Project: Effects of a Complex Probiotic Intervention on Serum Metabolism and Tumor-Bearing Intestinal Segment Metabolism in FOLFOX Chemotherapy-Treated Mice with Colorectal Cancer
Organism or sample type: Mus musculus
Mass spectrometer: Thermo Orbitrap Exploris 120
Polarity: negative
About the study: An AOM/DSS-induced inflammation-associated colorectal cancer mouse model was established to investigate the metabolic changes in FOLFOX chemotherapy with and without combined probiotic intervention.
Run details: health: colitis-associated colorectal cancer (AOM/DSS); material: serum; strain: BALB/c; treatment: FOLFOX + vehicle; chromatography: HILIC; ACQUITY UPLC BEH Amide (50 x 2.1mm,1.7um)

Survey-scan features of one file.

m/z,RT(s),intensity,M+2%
146.965,10,1.7e6,-
248.972,11,2.2e5,-
241.975,14,1.6e6,-
511.343,15,2.1e6,-
1014.781,16,2.2e6,-
73.029,18,1.2e6,-
337.235,20,1.8e6,-
869.556,20,9.3e5,-
1060.788,21,2.1e6,-
363.250,21,2.1e6,-
427.268,21,1.9e6,-
70.312,22,1.1e6,-
465.302,22,8.8e5,-
567.531,22,1.9e6,-
599.441,22,1.2e6,-
579.387,22,9.8e5,-
629.478,22,8.1e5,-
605.453,23,2.1e6,-
268.235,23,2.1e6,-
625.372,23,1.7e6,-
280.255,23,1.5e6,-
645.425,23,1.5e6,-
444.175,24,1.6e6,-
148.040,24,1.5e6,-
265.216,24,1.3e6,-
555.438,24,1.0e6,-
485.273,24,8.9e5,-
127.998,24,1.8e6,-
300.261,25,1.9e6,-
173.008,25,1.5e6,-
881.510,25,1.4e6,-
746.503,25,1.3e6,-
907.527,25,1.1e6,-
111.008,25,9.5e5,-
211.133,25,6.4e5,-
445.188,26,2.0e6,-
346.167,26,1.8e6,-
116.928,26,1.0e6,-
263.164,26,6.8e5,-
421.220,26,6.4e5,-
899.528,26,6.1e5,-
914.641,26,1.9e6,-
819.550,26,1.7e6,-
886.611,26,1.7e6,-
265.179,26,1.6e6,-
818.547,26,1.6e6,-
279.159,26,9.6e5,-
934.613,26,7.2e5,-
360.147,26,5.8e5,-
361.200,26,5.8e5,-
477.392,26,5.3e5,-
183.102,27,2.0e6,-
233.117,27,1.7e6,-
765.508,27,1.7e6,-
311.221,27,1.7e6,-
164.034,27,1.5e6,-
427.195,27,1.4e6,-
221.081,27,1.4e6,-
229.056,27,1.4e6,-
789.509,27,1.3e6,-
865.639,27,9.2e5,-
155.107,27,8.9e5,-
763.556,27,8.8e5,-
872.687,27,7.9e5,-
188.950,27,7.9e5,-
447.346,27,6.4e5,-
577.372,27,6.0e5,-
475.377,27,5.6e5,-
445.330,27,5.3e5,-
870.675,27,5.1e5,-
76.970,27,4.3e5,-
769.542,28,2.0e6,-
781.482,28,2.0e6,59
331.189,28,1.1e6,-
333.109,28,6.2e5,-
792.574,28,5.2e5,-
741.510,28,4.0e5,-
419.314,28,3.7e5,-
790.610,28,3.7e5,-
449.149,28,2.2e6,-
836.476,28,2.0e6,-
286.958,28,1.5e6,-
284.960,28,1.5e6,-
182.824,28,1.2e6,-
160.842,28,9.5e5,-
987.639,28,9.1e5,-
180.841,28,8.3e5,-
959.607,28,8.1e5,-
180.826,28,7.5e5,-
140.918,28,7.3e5,-
178.843,28,6.9e5,-
413.179,28,6.6e5,-
961.621,28,5.6e5,-
393.162,28,5.4e5,-
174.055,28,4.9e5,-
158.844,28,4.7e5,-
219.174,28,4.3e5,-
198.798,28,4.1e5,-
1007.606,28,3.8e5,-
153.018,28,3.6e5,-
